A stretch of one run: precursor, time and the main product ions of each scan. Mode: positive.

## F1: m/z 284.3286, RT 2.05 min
57.0741/1,60.0835/1,71.0875/1
88.1118/1,149.0219/1,183.1113/1
239.2447/1,266.2811/1,267.1602/1
267.2345/1,275.1604/1,284.3316/100

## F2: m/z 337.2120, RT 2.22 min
59.0629/100,95.0883/4,121.1031/5
149.0582/5,279.0847/4,279.1071/8
281.2129/5,295.1895/11,296.1947/8
319.2762/6,337.2140/88

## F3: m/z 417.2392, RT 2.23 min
59.0615/2,149.0208/1,295.1807/2
295.2031/3,296.2004/2,297.1774/2
297.1932/8,298.2940/1,335.1260/1
353.3157/2,353.3282/3,357.2281/9
376.2092/4,376.2352/2,399.2990/4
399.3271/6,400.1552/1,417.2422/100

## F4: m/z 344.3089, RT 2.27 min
215.0257/7,229.0979/4,250.9976/6
265.2782/4,268.2992/13,284.2921/6
291.3033/4,303.1548/5,309.2595/5
309.3168/5,326.9995/9,327.0793/100
327.2713/10,327.2994/4,344.3075/76

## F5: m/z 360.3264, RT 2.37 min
58.0678/1,91.0560/3,105.0346/3
119.0840/1,149.0820/2,150.0877/1
162.0833/1,162.0995/1,163.0766/13
214.9599/2,268.2985/8,293.2417/1
301.1386/4,325.2382/1,343.0971/1
343.1172/2,343.1565/5,343.2080/1
343.2829/1,360.3281/100

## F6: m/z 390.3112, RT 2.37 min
67.0571/4,119.0836/3,123.1143/3
147.1153/3,175.1477/8,215.1256/4
263.2335/5,301.2918/5,313.0437/3
319.3021/18,336.3301/34,349.0501/3
354.3338/6,355.2532/3,355.2838/5
355.3030/8,372.3034/7,372.3199/7
373.2654/3,373.2897/7,373.3117/9
390.3134/100

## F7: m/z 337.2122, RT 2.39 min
59.0630/100,279.0931/9,280.2994/5
310.3069/5,337.2160/79

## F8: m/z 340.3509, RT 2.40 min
59.0626/100,111.1181/4,282.2779/98
305.2841/6,313.3196/7,322.2613/6
322.2710/11

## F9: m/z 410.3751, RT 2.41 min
59.0615/100,132.1363/42,132.1476/13
133.0965/4,150.0202/14,155.1151/12
167.0366/5,282.2865/25,307.2441/7
328.2337/88,352.3576/28,392.3945/15
393.2296/7,393.3611/22

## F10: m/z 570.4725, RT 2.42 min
215.1287/10,311.2933/18,570.4732/100

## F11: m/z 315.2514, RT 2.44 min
59.0606/26,91.0512/12,92.0631/10
93.0636/9,97.1050/13,109.0977/10
125.0993/6,139.1131/13,149.0991/7
150.0300/7,185.1150/43,229.1573/8
241.1794/31,256.2646/100,257.2650/24
274.9002/7,279.9700/9,280.2289/9
297.2030/9,297.3017/32,297.3380/7
298.2453/12

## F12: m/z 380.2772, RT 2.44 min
102.1282/100,149.0224/6,164.1038/5
170.9984/6,185.0074/6,193.1391/6
199.0241/5,205.0799/7,222.1458/4
250.0755/6,251.0466/23,251.0888/5
279.1607/7,321.2093/68,339.1830/20
345.1908/7,345.2867/6,363.2925/10

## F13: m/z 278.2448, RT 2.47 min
98.9748/7,125.0621/3,149.0230/59
158.0122/24,205.0848/19,218.0741/4
237.1245/3,243.1182/3,261.1384/6
261.2462/7,278.2468/100

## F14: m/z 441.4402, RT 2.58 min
59.0624/11,88.1118/18,321.2076/100
381.1760/8,381.2341/22,383.3039/20
441.4438/33

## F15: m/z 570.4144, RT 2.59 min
292.2553/7,301.1409/100

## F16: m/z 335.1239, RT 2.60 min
107.0439/4,121.0982/1,135.0838/2
137.1288/2,149.0200/6,149.0321/2
157.0995/1,173.1089/2,191.1808/2
205.0879/1,213.1276/3,251.1501/1
256.9595/4,279.1486/3,291.1496/1
293.1580/3,308.2906/3,318.2479/2
335.1283/100

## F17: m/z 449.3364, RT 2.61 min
59.0622/40,88.1125/4,431.3976/8
449.3430/100

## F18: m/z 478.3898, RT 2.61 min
59.0679/4,88.1136/100,98.9795/7
165.0922/9,293.2076/9,306.3197/41
324.3304/9,355.0708/13,460.3132/26
461.3756/39,461.4051/47

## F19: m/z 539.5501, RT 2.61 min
270.2793/100,503.4612/10,539.5516/26

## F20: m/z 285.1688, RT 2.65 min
59.0643/2,88.1124/5,89.1135/4
97.0945/6,105.0687/4,123.0805/3
142.0833/19,145.0948/5,155.0380/15
165.0063/4,181.0120/3,187.1518/4
197.1309/8,201.1203/16,225.1706/4
229.1070/2,249.1832/7,250.1602/2
267.2167/5,267.2729/30,268.1277/2
285.1689/100

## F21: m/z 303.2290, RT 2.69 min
83.0862/2,107.0509/4,121.0291/23
135.0834/5,145.0653/8,149.0608/50
163.0794/3,163.1148/3,173.0992/2
177.0926/7,191.1093/9,205.1215/2
219.1295/4,219.1462/3,268.1949/3
268.2758/3,285.1634/3,285.2148/10
303.2303/100

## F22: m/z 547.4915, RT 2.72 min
59.0670/2,88.1118/7,268.3015/14
269.3023/15,279.1610/3,292.2052/6
460.3882/49,486.2363/3,487.1346/6
487.1818/3,487.2169/2,487.3058/4
488.2661/2,488.2945/5,511.1633/3
530.3577/6,530.4210/3,531.2682/2
547.4913/100

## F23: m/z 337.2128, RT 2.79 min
59.0627/100,279.0915/6,337.2132/62

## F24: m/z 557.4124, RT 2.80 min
89.0590/3,117.0899/2,133.0875/5
177.1109/5,221.1336/1,221.1465/1
313.3105/1,372.2362/3,497.2807/2
499.3792/2,540.4047/3,548.8988/26
548.9435/3,549.4102/3,557.4158/100

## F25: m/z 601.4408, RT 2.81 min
71.0874/1,73.0694/1,133.0895/4
177.1133/2,221.1318/2,416.2562/6
480.8071/5,505.2789/6,540.1929/5
541.1981/2,541.2260/1,541.2520/8
583.4055/5,584.4390/5,591.3467/1
592.9236/8,601.4397/100

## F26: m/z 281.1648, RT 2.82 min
149.0218/58,150.0256/91,151.0279/100
206.0880/8,207.0931/17,281.1608/30

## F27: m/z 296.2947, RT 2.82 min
149.0231/91,205.0854/14,279.1576/24
296.2950/100

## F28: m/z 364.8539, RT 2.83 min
57.0726/1,57.0768/1,58.0667/8
69.0683/1,71.0891/2,85.1001/1
89.0591/1,140.1444/13,149.0337/2
151.0919/7,207.1340/2,226.1779/3
252.1914/9,252.7352/1,308.7891/12
347.3178/21,364.8553/100

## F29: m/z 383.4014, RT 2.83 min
88.1130/39,157.1027/5,296.3012/5
301.1433/100,337.3185/5,365.3145/10
383.4015/42

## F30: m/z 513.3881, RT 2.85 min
59.0613/3,88.1158/1,89.0586/5
117.0949/2,133.0871/7,177.1145/3
199.1207/2,221.1404/4,235.1237/2
240.2329/9,256.3054/2,257.2954/2
309.1878/3,384.2313/10,426.3946/2
453.2090/14,453.3457/3,477.2513/2
496.3666/3,504.8721/32,513.3907/100

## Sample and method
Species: Mus musculus
Sample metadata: material: dorsal root ganglia; time: 24 weeks of age; strain: C57BL/6; treatment: high-fat diet
Title: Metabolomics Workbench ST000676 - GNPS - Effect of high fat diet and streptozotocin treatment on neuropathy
